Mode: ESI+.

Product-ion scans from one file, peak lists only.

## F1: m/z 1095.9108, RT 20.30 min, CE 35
strong (>30%): 1076.411 1076.537 1076.662 1085.040 1085.167 1085.292 1085.417 1085.543 1085.668 1085.794 1094.297
medium (5-30%): 549.303 549.805 838.447 937.516 938.521 1008.555 1076.160 1076.285 1076.787 1076.914 1077.040 1084.916 1085.920 1090.921 1091.046 1094.049 1094.171

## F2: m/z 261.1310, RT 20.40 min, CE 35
strong (>30%): 238.029
medium (5-30%): 237.908 239.032
weak (<5%): 219.897 220.018 231.034 233.081 243.102 243.137 243.174

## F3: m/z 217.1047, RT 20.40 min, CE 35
strong (>30%): 176.972 194.039 198.112
medium (5-30%): 126.091 157.101 171.117 175.075 175.112 189.091 189.127 190.003 193.016 194.012 194.982 195.012 195.042 199.111 199.148 199.988 200.070 200.128 208.014
weak (<5%): 147.117 155.070 159.117 161.096 161.132 171.080

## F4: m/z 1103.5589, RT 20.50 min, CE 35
strong (>30%): 398.203 416.214 684.333 702.344 815.429
medium (5-30%): 399.208 417.217 440.214 526.264 538.264 544.274 556.273 643.792 645.323 666.322 685.336 703.347 797.418 798.415 816.433 926.463 944.474 945.476 1025.526 1026.528 1031.679 1043.543 1044.549

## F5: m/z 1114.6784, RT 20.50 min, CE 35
strong (>30%): 1096.560 1096.687 1096.811 1096.938 1097.063 1097.188 1097.312 1109.566 1109.815 1109.940 1112.820 1112.945
medium (5-30%): 462.221 1096.430 1097.439 1106.065 1106.189 1106.313 1107.937 1108.314 1109.317 1109.441 1110.068 1111.441 1111.567 1112.693 1113.071

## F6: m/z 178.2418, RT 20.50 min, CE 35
strong (>30%): 137.082
medium (5-30%): 155.975 161.082 161.096 161.132 162.022
weak (<5%): 119.085 121.101 132.081 133.101 136.075 136.087 137.107 137.964 138.066 150.091 151.086 151.098 161.060

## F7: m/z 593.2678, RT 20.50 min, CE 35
strong (>30%): 285.123 416.337 450.202 558.247 567.236 575.749 576.248 584.262 584.756
medium (5-30%): 267.113 282.112 286.127 299.139 300.146 417.340 441.197 441.691 450.704 542.228 543.231 559.253 560.256 567.738 568.240 569.242 576.747 583.255 585.262

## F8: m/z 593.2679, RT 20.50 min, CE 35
strong (>30%): 285.124 299.139 450.203 450.704 542.229 558.248 559.254 567.237 568.242
medium (5-30%): 267.113 273.124 282.113 286.129 298.132 300.146 432.685 441.198 441.691 528.222 541.221 543.233 566.252 567.739 569.242 575.751 576.251 584.264 593.269

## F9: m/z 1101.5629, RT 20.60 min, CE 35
strong (>30%): 1093.196 1094.815 1094.945 1095.197 1096.320 1096.449 1096.569 1096.694 1096.821 1096.945 1097.073 1099.572 1099.699 1099.824 1099.950 1101.573
medium (5-30%): 1094.692 1096.193 1098.074 1098.318 1098.450 1098.571

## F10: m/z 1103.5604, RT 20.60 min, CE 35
strong (>30%): 398.206 416.217 684.336 702.347 703.350 1099.448 1099.574 1099.701 1099.825 1099.950 1101.575 1101.702 1101.827 1101.952
medium (5-30%): 417.220 526.266 544.277 556.276 645.326 685.339 815.433 944.476 1098.443 1098.572 1099.322 1100.076 1100.325 1101.449

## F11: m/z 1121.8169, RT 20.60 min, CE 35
strong (>30%): 398.205 416.216 684.335 702.345 703.348 815.430
medium (5-30%): 399.209 417.219 440.216 526.265 538.264 544.275 556.275 627.314 645.324 646.325 666.324 685.337 797.420 798.415 816.433 926.463 944.474 945.478 1025.530 1043.544 1044.549 1120.198

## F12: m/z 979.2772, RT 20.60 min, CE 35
strong (>30%): 977.727 979.286
medium (5-30%): 971.616 971.729 973.169 973.505 974.728 974.838 974.948 975.061 975.172 975.285 975.395

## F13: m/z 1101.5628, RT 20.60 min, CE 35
strong (>30%): 1093.066 1093.191 1094.939 1095.065 1095.317 1096.315 1096.442 1096.566 1096.691 1096.817 1096.941 1097.067 1099.693 1099.817 1099.942 1101.571 1101.576

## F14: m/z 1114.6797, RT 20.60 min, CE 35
strong (>30%): 462.221 575.305 761.407 762.410 874.492 875.495
medium (5-30%): 334.125 358.172 463.224 576.309 614.353 615.357 674.375 675.378 727.439 743.397 763.416 856.482 876.498 955.416 973.562
weak (<5%): 428.252 444.211 469.206 711.344 729.289 956.418 1069.439

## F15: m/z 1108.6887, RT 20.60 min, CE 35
strong (>30%): 398.204 416.215 684.334 702.345 815.430
medium (5-30%): 399.209 417.218 440.215 526.264 538.264 544.275 556.274 627.314 645.323 646.326 666.324 685.337 703.348 704.351 779.411 797.420 798.413 816.433 908.453 944.474 945.477 1043.543 1044.544

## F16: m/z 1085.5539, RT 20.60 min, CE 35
strong (>30%): 440.216 556.275 574.285 687.370 816.413 915.484
medium (5-30%): 398.204 416.215 422.205 455.226 493.243 499.253 511.253 517.263 529.263 557.278 575.288 610.322 628.333 643.794 669.359 688.372 757.392 775.402 780.392 798.402 817.416 832.873

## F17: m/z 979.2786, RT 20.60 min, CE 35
strong (>30%): 398.204 416.215 702.345
medium (5-30%): 399.208 417.218 440.215 526.264 538.263 544.275 556.274 585.254 585.755 594.259 594.761 643.794 644.295 644.795 645.325 666.324 684.334 685.337 703.348 797.419 815.430 816.433 832.873 858.353 944.474

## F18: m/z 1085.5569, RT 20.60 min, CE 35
strong (>30%): 1079.057 1080.432 1080.558 1080.683 1080.810 1080.934 1083.811 1085.567
medium (5-30%): 1077.057 1078.807 1078.932 1080.308 1081.062 1083.684 1083.934

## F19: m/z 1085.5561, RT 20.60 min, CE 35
strong (>30%): 556.274 574.285 1081.564 1081.691 1081.816 1083.565 1083.692 1083.816 1083.942 1085.569
medium (5-30%): 416.214 517.263 575.288 687.370 816.414 1071.056 1071.181 1071.306 1071.433 1071.561 1080.562 1080.689 1080.814 1081.311 1081.439 1081.942 1082.067 1083.437

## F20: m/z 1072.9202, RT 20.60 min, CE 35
strong (>30%): 382.210 422.205 440.215 473.237 493.242 511.253 529.263 586.322 587.323 610.322 628.332 629.335 643.794 715.365 716.367 757.391 775.401 776.404 814.434 815.438 943.495 961.504 962.508 987.399 1025.499 1037.673
medium (5-30%): 739.372 796.425

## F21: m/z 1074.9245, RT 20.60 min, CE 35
strong (>30%): 422.205 440.217 473.238 493.244 511.255 529.265 586.323 594.260 610.324 628.334 643.795 644.296 715.366 757.393 775.403 776.405 814.436 815.440 858.354 938.470 943.493 961.507 962.510 987.398 1007.489 1025.500 1026.504 1031.353

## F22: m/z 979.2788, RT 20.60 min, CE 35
strong (>30%): 416.216 702.346 975.732 975.843 977.621 977.734
medium (5-30%): 398.205 417.219 440.216 544.276 556.276 594.260 643.795 644.296 645.325 684.336 703.349 815.431 975.396 975.620 975.955 976.066 976.177 976.288 976.400 977.397 977.511 979.288

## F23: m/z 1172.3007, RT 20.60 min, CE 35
strong (>30%): 462.219 575.304 761.406 762.409 874.492 875.495
medium (5-30%): 376.116 463.222 576.307 614.352 674.373 675.376 727.439 743.395 763.414 856.481 876.498 973.563 974.569 1122.068 1165.419
weak (<5%): 864.240 1069.593 1108.562 1122.237 1123.591 1129.580 1165.086

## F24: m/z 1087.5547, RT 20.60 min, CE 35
strong (>30%): 440.216 556.276 574.286 628.334 669.362 687.371 775.404 816.414 817.416 897.474 915.483 987.398
medium (5-30%): 422.206 455.227 529.264 557.278 575.289 610.323 688.374 757.393 780.393 798.403 916.490 1026.516 1031.351 1031.520 1031.685 1044.545

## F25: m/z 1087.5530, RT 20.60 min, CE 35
strong (>30%): 556.277 574.288 1083.441 1083.569 1083.695 1083.819 1083.944 1085.572 1085.695 1085.821 1085.944
medium (5-30%): 416.217 440.217 517.266 575.291 687.373 816.417 1073.185 1073.310 1073.436 1073.564 1082.565 1082.693 1082.817 1083.315 1084.071 1084.196 1085.438

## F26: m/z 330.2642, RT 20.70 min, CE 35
strong (>30%): 271.190
medium (5-30%): 272.194 316.144
weak (<5%): 169.159 284.266 295.226 313.104 313.236 313.274 315.137

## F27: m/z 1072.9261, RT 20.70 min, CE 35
strong (>30%): 382.208 440.214 473.236 493.242 511.252 529.263 586.321 610.322 628.332 643.793 715.365 716.367 757.392 775.402 776.405 814.435 815.438 961.505 1028.856
medium (5-30%): 416.214 422.203 455.225 587.323 629.334 739.372 796.426 938.467 1025.498

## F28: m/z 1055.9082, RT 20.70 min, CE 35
strong (>30%): 1055.918 1056.249

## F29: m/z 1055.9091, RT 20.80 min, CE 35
strong (>30%): 924.508 924.839 925.170 925.503
medium (5-30%): 367.234 439.256 591.352 603.347 731.444 832.492 833.490 859.130 859.465 859.798 918.503 918.835 919.168 919.501 925.836 936.494 936.995 962.532 978.531 986.029 986.532 995.556 996.558 1055.913

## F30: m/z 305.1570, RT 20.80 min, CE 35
strong (>30%): 287.038
medium (5-30%): 122.026 232.052 259.043 287.163 288.041 305.157
weak (<5%): 130.085 180.101 215.146 287.126 287.200 287.237 288.065

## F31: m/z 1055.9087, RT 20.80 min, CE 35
strong (>30%): 924.510 924.841 925.170 925.502
medium (5-30%): 367.234 439.256 591.352 603.348 731.445 832.493 859.466 918.504 918.837 919.170 919.503 962.534 986.533 995.557 1049.917 1050.250 1050.583 1050.916 1051.247
weak (<5%): 859.131 859.799 936.495 936.997 962.868

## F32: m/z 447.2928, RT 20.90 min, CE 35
strong (>30%): 447.292
medium (5-30%): 389.250 430.295
weak (<5%): 208.036 253.194 268.057 271.059 271.204 273.166 286.068 289.215 313.197 331.208 337.252 369.289 371.239 386.084 401.252 404.095 404.195 410.268 412.207 412.284 425.109 428.278 429.159 429.190 429.226

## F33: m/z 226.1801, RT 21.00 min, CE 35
strong (>30%): 226.180
medium (5-30%): 180.175 207.174
weak (<5%): 81.070 95.085 109.101 163.148 165.164 166.167 173.133 181.159 182.096 184.100 189.164 190.167 191.143 198.185 199.087 199.123 207.989 208.097 208.178 209.154 210.091 211.087 212.094

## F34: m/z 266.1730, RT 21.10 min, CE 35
strong (>30%): 207.101 223.133 225.112 249.112
medium (5-30%): 149.095 153.102 211.060 221.117 225.911 231.101 243.922 244.055 247.169 247.206 247.242 249.148 249.185
weak (<5%): 95.085 109.100 149.132 191.143 203.106 205.122 209.133 210.925 225.078 247.132 249.163

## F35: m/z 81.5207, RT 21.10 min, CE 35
strong (>30%): 79.018
medium (5-30%): 56.965 70.013
weak (<5%): 54.034

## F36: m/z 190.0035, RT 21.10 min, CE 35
strong (>30%): 190.003
medium (5-30%): 149.931 171.993
weak (<5%): 119.085 120.081 130.065 130.967 133.101 143.085 144.989 147.117 147.931 147.952 148.933 148.977 149.953 161.096 161.107 161.132 162.091 166.008 166.943 167.000 171.117 172.076

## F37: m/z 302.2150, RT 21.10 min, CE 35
strong (>30%): 285.188
medium (5-30%): 165.163 201.054 207.174
weak (<5%): 189.163 225.185 286.191

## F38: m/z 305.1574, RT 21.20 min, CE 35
strong (>30%): 122.081 211.148 229.158 280.867 287.164
medium (5-30%): 102.054 121.101 136.087 137.096 161.132 182.117 187.148 230.162 258.112 259.169 281.142 285.185 285.221 286.108 286.127 286.188 286.225 287.126 287.141 287.201 287.237 289.121 305.157

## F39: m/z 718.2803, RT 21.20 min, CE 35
strong (>30%): 286.067 447.136 509.133 571.129 580.368 687.753 688.255 696.758 697.260
medium (5-30%): 268.056 386.083 479.107 488.113 528.087 553.119 572.132 575.748 576.250 581.371 613.140 656.775 657.277 666.232 671.145 688.756 689.156 697.161 697.762

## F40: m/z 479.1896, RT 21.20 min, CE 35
strong (>30%): 286.068 333.144 401.290 419.300 447.137 460.186
medium (5-30%): 162.076 184.073 239.237 243.026 268.058 287.139 337.273 339.758 356.134 367.104 383.279 402.293 407.077 420.303 429.100 450.202 451.207 452.215 461.190 461.251 462.165 462.200

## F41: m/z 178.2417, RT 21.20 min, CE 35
strong (>30%): 137.082 137.964 155.975 161.096 161.133
medium (5-30%): 81.070 95.049 95.085 107.085 109.969 119.085 121.101 123.080 133.101 135.117 137.096 137.107 137.923 150.091 151.075 151.087 151.111 155.001 160.097 161.059 161.107
weak (<5%): 133.065 136.086

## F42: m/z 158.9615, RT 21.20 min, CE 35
strong (>30%): 96.961 114.972 131.086 131.118 158.961
medium (5-30%): 55.935 102.091 106.992 112.076 112.112 116.962 117.070 117.960 124.967 130.065 132.081 137.988 140.071 144.093
weak (<5%): 78.997 105.070 125.003 128.951 143.086 144.057

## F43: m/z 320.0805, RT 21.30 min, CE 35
strong (>30%): 297.064 315.075
medium (5-30%): 245.190 278.096 279.054 279.104 297.115 298.068 320.081
weak (<5%): 193.031 244.178 253.074 276.090 301.179 301.216 316.078

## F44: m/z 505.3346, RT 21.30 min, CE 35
strong (>30%): 505.334
medium (5-30%): 447.292
weak (<5%): 184.073 273.167 313.198 318.243 330.206 331.209 371.240 389.251 429.281 444.347 470.222 475.273 486.213 487.232 487.270 488.236 488.276

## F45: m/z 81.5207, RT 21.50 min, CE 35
strong (>30%): 70.013 79.018
medium (5-30%): 56.965
weak (<5%): 54.034 61.007

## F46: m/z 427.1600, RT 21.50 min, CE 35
strong (>30%): 409.149
medium (5-30%): 209.117 251.128 385.168 403.179 404.184 410.152 427.160
weak (<5%): 252.131 351.268 386.173 391.139 408.330 409.309 410.290

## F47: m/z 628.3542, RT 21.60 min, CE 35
strong (>30%): 417.284
medium (5-30%): 259.263 418.288 575.307 610.320 618.317 618.818 619.317
weak (<5%): 241.253 398.203 498.280 498.781 609.811 611.320

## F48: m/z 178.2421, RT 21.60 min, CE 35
strong (>30%): 137.082
medium (5-30%): 137.964 161.082
weak (<5%): 136.087 138.066 150.091 151.087 155.975 161.132

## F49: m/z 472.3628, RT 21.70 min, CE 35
strong (>30%): 329.268
medium (5-30%): 265.251 293.246 295.260 311.257 330.271 395.279 455.323
weak (<5%): 184.072 247.241 275.236 296.263 315.179 367.284 413.220 414.148 419.279 453.334 454.297 454.338 455.243 456.326

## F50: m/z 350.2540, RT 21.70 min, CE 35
strong (>30%): 171.120 218.157
medium (5-30%): 143.089
weak (<5%): 115.093 133.104 144.120 156.120 172.123 219.160 333.205

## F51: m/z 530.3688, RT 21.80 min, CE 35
strong (>30%): 315.252 458.347 471.120
medium (5-30%): 291.231 297.242 335.257 346.064 353.302 355.223 381.263 403.232 404.235 459.351 470.117 472.123 489.131 489.289 507.299 513.281 513.362
weak (<5%): 251.236 279.230 316.256 353.266 354.306 359.206 389.304 485.347
